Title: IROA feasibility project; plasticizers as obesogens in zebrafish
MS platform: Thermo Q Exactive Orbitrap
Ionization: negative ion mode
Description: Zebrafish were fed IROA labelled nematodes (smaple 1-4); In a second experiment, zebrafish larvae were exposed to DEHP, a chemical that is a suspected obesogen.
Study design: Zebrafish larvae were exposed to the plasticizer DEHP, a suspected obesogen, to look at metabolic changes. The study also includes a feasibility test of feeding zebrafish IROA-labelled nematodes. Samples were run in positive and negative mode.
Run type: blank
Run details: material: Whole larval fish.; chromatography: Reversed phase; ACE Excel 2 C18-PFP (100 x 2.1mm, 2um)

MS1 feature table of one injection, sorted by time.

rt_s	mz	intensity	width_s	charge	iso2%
673	197.991	1.4e4	5	-	-
674	299.186	5.2e4	3	1	-
675	446.907	1.8e4	29	-	-
675	92.025	3.6e4	3	-	-
676	384.935	2.6e4	29	-	-
676	91.029	1.5e4	21	-	-
677	227.129	6.1e4	3	1	-
677	83.036	1.4e4	10	-	-
678	248.960	9.3e4	30	1	-
678	356.132	3.8e4	2	-	-
678	135.971	3.6e4	31	-	-
678	287.186	2.2e4	4	-	-
678	288.146	1.4e5	2	1	3
678	214.072	1.2e5	2	1	-
678	171.066	7.3e4	2	1	-
678	447.135	2.7e4	3	1	-
678	92.025	3.9e4	1	-	-
678	199.097	2.4e4	4	-	-
679	96.960	3.3e4	25	-	-
679	258.935	1.4e4	3	-	-
679	256.939	2.5e4	3	-	-
679	187.134	2.4e4	2	-	-
680	188.951	1.2e5	3	1	72
680	144.961	2.1e4	3	-	-
680	82.971	1.6e4	6	-	-
680	238.931	2.7e4	30	-	-
681	258.916	1.4e4	30	-	-
681	316.947	4.8e4	29	-	-
681	306.919	2.4e4	29	-	-
681	221.082	1.6e4	2	-	-
682	452.921	2.0e4	29	-	-
682	185.118	1.4e4	3	-	-
683	374.906	1.6e4	29	-	-
684	129.976	6.1e4	30	-	-
684	119.947	3.4e4	30	-	-
684	146.966	3.1e4	30	-	-
684	89.024	2.0e4	15	-	-
684	92.025	4.4e4	6	-	-
684	93.008	3.2e4	6	-	-
684	239.129	1.4e4	2	-	-
684	94.980	1.3e4	6	-	-
684	85.004	8.6e4	15	-	-
684	329.232	4.6e4	2	1	-
684	152.035	2.4e4	4	-	-
684	127.015	1.9e4	22	-	-
684	172.867	1.4e4	1	-	-
684	468.086	3.2e4	1	-	-
684	130.041	2.9e4	1	-	-
684	390.069	2.4e4	1	-	-
684	536.074	1.5e4	1	-	-
684	126.881	1.3e4	1	-	-
685	462.070	3.4e4	1	-	-
685	395.085	3.0e4	3	-	-
685	687.211	1.4e4	1	-	-
685	349.101	1.0e5	3	-	-
685	118.992	4.4e4	4	-	-
685	149.994	3.5e4	4	-	-
685	189.773	1.1e5	1	-	-
685	264.573	8.9e4	1	-	-
685	263.683	6.1e4	1	-	-
685	384.082	2.6e4	1	-	-
685	410.052	2.0e4	2	-	-
685	189.782	1.5e5	1	-	-
685	619.220	9.7e4	1	1	-
685	118.066	7.1e4	2	-	-
685	146.061	2.9e4	1	-	-
685	389.997	2.4e4	2	-	-
685	391.994	2.0e4	1	-	-
686	832.333	9.2e4	1	-	-
686	310.129	7.0e4	2	-	-
686	98.995	6.5e4	2	-	-
686	238.891	6.1e4	1	-	-
686	619.228	1.1e5	1	-	-
686	324.078	1.0e5	3	-	-
686	162.839	9.0e4	2	-	-
686	160.842	7.6e4	3	-	-
686	613.207	6.9e4	2	-	-
686	323.085	5.7e4	1	-	-
686	191.123	3.0e4	1	-	-
686	92.058	5.4e4	2	-	-
686	144.992	2.2e4	2	-	-
686	360.111	2.6e4	3	-	-
687	423.095	5.7e4	1	-	-
687	652.220	4.4e4	1	-	-
687	315.180	1.4e5	2	-	-
687	189.778	1.0e5	2	-	-
687	658.233	2.8e4	2	-	-
687	916.372	9.1e4	1	1	-
687	349.140	7.3e4	2	-	-
687	130.065	8.5e4	2	-	-
687	363.091	7.8e4	3	-	-
688	388.112	7.4e4	2	-	-
688	401.111	9.6e4	3	-	-
688	100.003	5.5e4	2	-	-
688	215.010	4.4e4	4	-	-
688	691.227	4.2e4	1	-	-
688	238.891	2.9e4	93	-	-
688	116.050	3.6e4	2	-	-
688	433.092	1.4e5	3	1	-
688	341.109	6.2e4	2	-	-
